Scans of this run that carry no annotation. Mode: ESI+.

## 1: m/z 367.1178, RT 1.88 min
strong (>30%): 58.912 226.049 244.061
medium (5-30%): 56.961 68.956 71.024 80.878 83.048 84.976 118.032 123.130 131.998 154.973 164.935 165.932 220.873 225.184 249.163 253.115 263.212 271.163 277.342 293.253 302.873 306.856 308.673 309.177 349.071

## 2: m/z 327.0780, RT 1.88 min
strong (>30%): 221.040 225.054 239.054
medium (5-30%): 73.041 91.129 98.960 226.876
weak (<5%): 57.003 153.983 230.038 238.136

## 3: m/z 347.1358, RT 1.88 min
strong (>30%): 108.051 149.163 185.186 193.173 202.153 215.111 224.006 311.128 329.390
medium (5-30%): 105.051 109.133 111.056 117.003 128.890 130.016 157.062 160.870 163.175 166.810 174.196 177.095 179.088 227.791 252.850 289.196 300.780 301.237 340.276

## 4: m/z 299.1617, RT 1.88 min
strong (>30%): 57.028 281.010 283.088
medium (5-30%): 54.952 67.068 69.086 71.070 72.997 74.896 83.006 84.985 95.113 96.983 99.023 109.121 111.026 119.038 123.048 135.019 154.988 159.045 199.051 227.154 228.046 228.855 229.164 257.252 284.972

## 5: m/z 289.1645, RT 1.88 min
strong (>30%): 99.016 243.098 271.108
medium (5-30%): 56.975 81.002 85.899 90.890 96.964 109.126 121.039 124.899 134.955 148.175 161.143 163.124 166.168 170.999 173.204 174.891 189.178 191.075 201.093 204.990 206.909 214.957 218.071 229.144 261.141

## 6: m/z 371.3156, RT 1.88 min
strong (>30%): 73.010 91.083 111.032 284.975 287.017 356.973
medium (5-30%): 73.974 74.989 93.021 101.071 111.990 129.148 130.035 131.160 146.918 149.041 149.891 151.128 168.803 169.163 187.153 226.996 233.096 270.997 285.960 299.065 300.996 355.040

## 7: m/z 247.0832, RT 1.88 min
strong (>30%): 100.040 177.116 224.061 229.104
medium (5-30%): 54.984 56.976 68.983 73.034 83.051 86.076 95.027 105.125 108.964 114.986 116.079 118.997 120.959 134.996 137.151 145.089 146.973 148.141 149.108 158.840 172.998 189.116 203.933 218.905

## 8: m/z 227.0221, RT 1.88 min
strong (>30%): 69.014 100.134 108.058 113.981
medium (5-30%): 54.920 67.000 73.108 80.970 83.079 88.059 95.036 97.054 101.055 105.039 109.090 111.118 115.085 123.102 145.055 147.006 151.070 183.154 211.136
weak (<5%): 42.933 134.909 142.034 159.037 187.034

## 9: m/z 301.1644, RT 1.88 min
strong (>30%): 98.992 210.937 216.029 241.943 260.001 282.954 283.322 284.916
medium (5-30%): 55.004 57.048 69.023 71.884 81.024 95.094 109.109 113.033 121.007 132.955 149.050 159.128 184.948 190.959 197.120 212.985 213.899 215.003 227.137 255.091

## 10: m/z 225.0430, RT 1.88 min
strong (>30%): 54.935 83.119
medium (5-30%): 73.018 209.147

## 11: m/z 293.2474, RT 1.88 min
strong (>30%): 101.080
medium (5-30%): 56.941 58.899 81.060 83.095 109.087 120.958 123.120 135.162 143.136 148.995 265.065 275.099
weak (<5%): 85.016 95.094 125.089 146.926 159.067 163.184 165.077 193.132 195.099 205.149 209.030 216.995 218.872 232.905 251.018

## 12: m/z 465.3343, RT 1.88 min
strong (>30%): 135.018 179.096 196.922 279.998 343.883 360.798 361.111 361.747 362.829 363.213 393.094 433.197
medium (5-30%): 91.063 133.036 164.165 177.007 194.138 222.838 274.125 284.066 296.917 322.007 325.230 403.101 406.787 432.868 449.145 451.085

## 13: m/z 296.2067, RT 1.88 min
strong (>30%): 225.018 226.042
medium (5-30%): 59.018 73.051 74.027 86.991 91.059 92.052 226.933 227.986
weak (<5%): 56.923

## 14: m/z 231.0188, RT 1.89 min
strong (>30%): 54.954 81.029 83.022 117.027 118.967 147.046 157.010 159.044 159.997 161.023 171.115 174.845 175.196 189.120 213.171
medium (5-30%): 70.057 101.038 107.002 109.061 111.138 120.897 123.024 128.948 131.094 133.040 145.159 149.031 185.121

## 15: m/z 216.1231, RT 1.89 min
strong (>30%): 88.073 123.075 188.042 216.121
medium (5-30%): 42.976 54.954 57.934 68.943 83.008 85.064 93.039 96.057 99.920 114.045 116.080 120.010 121.058 121.979 131.857 134.040 146.003 153.140 160.080 170.005 174.108 181.073 198.214
weak (<5%): 140.965

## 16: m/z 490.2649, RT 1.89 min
strong (>30%): 99.056 258.994 313.240 371.694 400.834 401.978 419.855
medium (5-30%): 165.123 166.831 180.912 204.209 215.180 218.770 265.019 275.270 279.071 325.896 339.019 349.059 387.828 410.418 436.823 446.308 454.105 455.309 458.072 472.378 473.051

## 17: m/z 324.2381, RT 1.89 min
strong (>30%): 57.059 59.058 87.013 113.100 114.996 182.932
medium (5-30%): 69.004 70.020 70.972 96.989 99.114 101.136 117.100 124.868 147.072 158.904 162.075 171.808 181.813 201.238 213.956 226.020 271.210 278.322 281.713 282.262 306.218 307.194

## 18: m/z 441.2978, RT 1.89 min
strong (>30%): 58.948 99.031
medium (5-30%): 69.041 98.084 100.015 102.121 109.103 117.116 145.869 149.148 167.915 175.170 189.002 202.980 241.727 253.174 285.183 301.144 313.299 335.340 350.882 352.146 352.898 353.260 381.433 388.991 414.045 424.242

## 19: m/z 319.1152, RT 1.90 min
strong (>30%): 98.948 120.956 301.074
medium (5-30%): 74.991 81.022 85.051 105.035 106.985 109.091 112.976 123.052 148.891 163.175 165.109 175.061 179.108 187.114 190.939 197.053 208.753 213.193 224.914 243.102 259.160 262.910 273.234 308.757 309.119

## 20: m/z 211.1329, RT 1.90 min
strong (>30%): 56.974 69.016 71.003 81.107 91.058 95.050 98.977 104.993 109.102 111.147 123.115 149.077 151.071 169.010 183.029
medium (5-30%): 54.979 66.895 83.014 92.993 126.951 133.061 140.984 147.070 153.019 154.976 164.914 175.020 192.955

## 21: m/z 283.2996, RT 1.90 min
strong (>30%): 88.068 142.094
medium (5-30%): 54.944

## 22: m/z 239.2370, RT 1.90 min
strong (>30%): 73.016 91.087 221.077
medium (5-30%): 44.936 56.982 58.921 81.010 83.034 89.014 95.044 105.017 108.966 111.040 118.960 122.943 133.099 149.016 155.020 163.057 164.950 166.986
weak (<5%): 66.944 86.963 125.000 146.848 150.932 161.079 222.999

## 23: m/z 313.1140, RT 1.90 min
strong (>30%): 81.057 90.988 92.036 148.971 225.159
medium (5-30%): 98.934 150.019 226.059
weak (<5%): 79.006 153.066

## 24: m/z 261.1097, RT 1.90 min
strong (>30%): 56.968 83.092 107.032 121.110 131.124 135.146 145.004 146.977 149.082 159.067 159.933 188.104 205.066 215.923 219.135 242.855 243.161
medium (5-30%): 71.964 111.935 113.069 119.102 141.093 185.199 189.065 191.027 201.021 215.020 217.129

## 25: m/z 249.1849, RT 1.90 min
strong (>30%): 56.931 81.031 101.053 161.050 187.129 194.151 204.019 205.931 222.027 232.135
medium (5-30%): 58.922 78.982 81.901 87.101 87.899 105.086 110.103 114.848 121.091 126.041 161.983 166.198 169.884 170.187 176.040 190.104 208.166 227.099

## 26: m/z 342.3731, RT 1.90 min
strong (>30%): 56.953 72.975 98.987 99.934
medium (5-30%): 54.958 70.993 73.963 81.034 85.107 91.037 91.947 96.990 111.135 147.090 149.040 162.910 175.068 176.857 185.835 193.855 228.186 246.153 270.214 300.135 325.219 325.968
weak (<5%): 273.799 326.340

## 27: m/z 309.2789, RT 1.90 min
strong (>30%): 58.947
medium (5-30%): 56.937 113.028 117.076 122.945 135.065 291.091
weak (<5%): 95.040 137.097 164.142 175.103 233.291 235.214

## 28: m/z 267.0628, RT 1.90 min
strong (>30%): 55.019 57.049 85.047 95.107 97.044 98.980 107.099 111.075 123.093 135.023 137.022 149.079 169.034 221.146 243.737 249.055
medium (5-30%): 67.077 69.034 81.042 83.029 88.984 142.946 147.113 161.059 164.975 178.852 207.170 225.176

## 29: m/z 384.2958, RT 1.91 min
strong (>30%): 56.995 58.922 98.974 117.025 270.039
medium (5-30%): 71.876 84.985 87.059 95.129 102.061 111.052 116.055 125.163 137.110 142.038 155.117 164.011 175.122 233.247 242.743 245.062 256.115 260.929 286.078 303.263 356.152 366.154 367.275

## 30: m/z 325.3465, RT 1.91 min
strong (>30%): 56.999 68.942 83.031 85.091 97.013 123.054
medium (5-30%): 71.056 86.048 91.037 94.965 106.912 113.068 120.964 139.126 162.950 189.033 192.077 197.153 199.065 207.228 216.105 233.042 253.195 264.165 265.200 277.060 279.296 307.193

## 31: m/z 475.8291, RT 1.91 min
strong (>30%): 149.033 167.024 221.060 225.007 239.000 295.080 299.003 369.067
medium (5-30%): 73.068 91.044 226.994 281.082 295.739 313.085 355.120
weak (<5%): 222.992 229.047 238.064

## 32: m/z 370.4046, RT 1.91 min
strong (>30%): 149.003 150.001 166.999 167.941 300.084
medium (5-30%): 72.980 91.024 280.981 281.942 283.855 298.903 299.270 328.146
weak (<5%): 56.943 70.968 165.215 225.083 226.042 227.098 284.280 300.831 327.083

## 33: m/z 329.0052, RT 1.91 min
strong (>30%): 91.029 99.023 149.102
medium (5-30%): 56.890 93.067 100.069 105.006 125.045 154.898 175.092 179.128 182.199 221.046 221.941 222.787 223.142 225.039 226.031 233.160 239.743 240.735 241.108 267.236 269.102 270.273 277.227 293.849
weak (<5%): 180.124

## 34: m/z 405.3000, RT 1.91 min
strong (>30%): 71.081 149.129 222.240 223.001 225.085 225.972 227.025 227.968 240.137 241.193 242.046 296.986 297.958 298.261 301.093 301.946
medium (5-30%): 72.975 98.987 150.855 223.919 228.951 239.209 269.827 283.108 296.033 331.179 377.161 387.356

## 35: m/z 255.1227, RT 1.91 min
strong (>30%): 54.933 56.965 69.036 71.046 95.085 96.986 109.135 114.020 121.127 142.179 237.204
medium (5-30%): 67.062 80.975 85.075 99.040 111.118 120.046 125.025 135.020 137.089 149.060 156.977 177.118 190.945 195.054 198.988 208.839 213.123

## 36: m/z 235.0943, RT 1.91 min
strong (>30%): 56.974 179.034
medium (5-30%): 95.059 101.112
weak (<5%): 93.076 123.024 175.138

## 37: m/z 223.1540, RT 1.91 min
strong (>30%): 148.998
medium (5-30%): 72.969 74.894 90.991 93.074 177.005 208.806
weak (<5%): 56.898 91.960 95.048 106.980 109.070 121.045 163.013 205.038 209.109

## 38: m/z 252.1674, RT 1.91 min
strong (>30%): 58.989 196.074 235.234
medium (5-30%): 44.940 56.977 60.061 84.027 84.895 87.048 90.999 99.045 100.972 122.993 124.029 148.977 149.929 151.011 151.962 163.070 164.869 165.971 175.919 191.105 193.164 206.052 224.007 228.870 234.049

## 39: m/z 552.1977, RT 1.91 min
strong (>30%): 167.028 220.942 223.094 225.113 226.956 239.038 240.120 241.034 297.141 298.981 300.959 371.135
medium (5-30%): 73.030 149.009 150.963 167.987 222.037 225.928 280.949 286.054 295.303 296.158 300.067 313.090 355.033 357.066 369.090 370.081

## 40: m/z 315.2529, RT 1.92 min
strong (>30%): 54.915 56.970 71.090 81.078 90.977 92.060 121.111 139.024 149.040 203.053 226.284
medium (5-30%): 55.927 66.965 68.990 81.986 93.032 95.113 97.027 111.111 150.009 150.966 159.042 185.046 225.016 225.928 226.920 241.107 297.097

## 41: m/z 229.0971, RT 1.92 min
strong (>30%): 100.037 107.975
medium (5-30%): 54.926 56.942 68.972 73.029 83.032 88.030 95.091 109.057 113.943 114.972 150.964
weak (<5%): 71.014 79.982 93.093 97.052 101.071 105.056 111.034 123.023 131.061 142.017 201.079

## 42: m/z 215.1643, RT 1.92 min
strong (>30%): 54.893 99.993 121.005 180.101
medium (5-30%): 56.989 69.040 81.104 83.115 95.030 97.033 98.960 101.020 109.132 111.083 122.889 124.961 127.085 128.141 129.148 133.066 136.912 143.130 145.085 158.946 173.024 175.001 187.059 197.076

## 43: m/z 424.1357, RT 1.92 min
strong (>30%): 98.923
medium (5-30%): 56.964 351.906 352.231 368.137 377.885
weak (<5%): 100.922 116.896 119.945 156.978 249.145 283.059 379.772 389.210

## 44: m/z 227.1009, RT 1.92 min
strong (>30%): 54.972 83.063
medium (5-30%): 72.956 209.111
weak (<5%): 69.021 95.117 107.075 121.106 123.073

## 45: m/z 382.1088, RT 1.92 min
strong (>30%): 241.015
medium (5-30%): 57.088 58.980 65.080 68.924 83.091 90.994 101.001 115.140 141.910 164.140 183.147 195.996 197.155 210.207 213.112 214.897 215.941 222.883 226.045 259.101 262.267 266.208 272.775 314.350 322.225 363.880 365.304

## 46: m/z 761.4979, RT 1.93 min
strong (>30%): 299.984 359.982 449.328
medium (5-30%): 73.090 204.006 299.132 300.376 301.064 335.008 345.073 345.776 347.081 356.852 357.211 357.708 361.891 415.906 431.122 477.717 504.208 505.192 536.074 562.195 571.551 642.334 643.363 645.633 677.887

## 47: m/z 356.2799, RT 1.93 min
strong (>30%): 72.971 90.963 92.002 286.026
medium (5-30%): 56.992 71.078 73.982 87.001 117.929 161.093 227.030 249.106 253.119 268.973 270.155 284.932 338.266
weak (<5%): 68.983 85.021 107.968 123.087 162.917 218.931 220.005 246.967 249.894 269.783 280.076

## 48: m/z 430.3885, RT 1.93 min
strong (>30%): 90.982 99.004 204.219 359.241 359.959
medium (5-30%): 91.962 120.947 128.915 140.149 148.943 150.088 166.901 168.157 185.177 188.989 202.960 203.889 205.122 213.795 216.060 325.010 341.945 344.049 358.790 360.327 369.924 377.056 401.911

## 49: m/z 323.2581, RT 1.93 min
strong (>30%): 59.084 97.062 98.939 109.026 115.055 121.033 125.003 135.068 137.075 149.026 151.085 175.215 193.231 204.917 213.158 245.012 250.900 259.120 267.263 287.082 294.984 305.026
medium (5-30%): 68.954 73.913 141.014 185.218 247.212 277.077

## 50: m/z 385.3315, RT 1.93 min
strong (>30%): 221.110 225.003 239.027
medium (5-30%): 72.959 91.033 99.020 149.035 167.015 227.065 295.088 299.017
weak (<5%): 280.862 283.023

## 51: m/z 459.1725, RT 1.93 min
strong (>30%): 358.964 429.072
medium (5-30%): 72.976 90.986 149.035 167.048 340.964
weak (<5%): 223.028 225.065 445.144

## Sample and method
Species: Homo sapiens
Instrument: Orbitrap Eclipse
This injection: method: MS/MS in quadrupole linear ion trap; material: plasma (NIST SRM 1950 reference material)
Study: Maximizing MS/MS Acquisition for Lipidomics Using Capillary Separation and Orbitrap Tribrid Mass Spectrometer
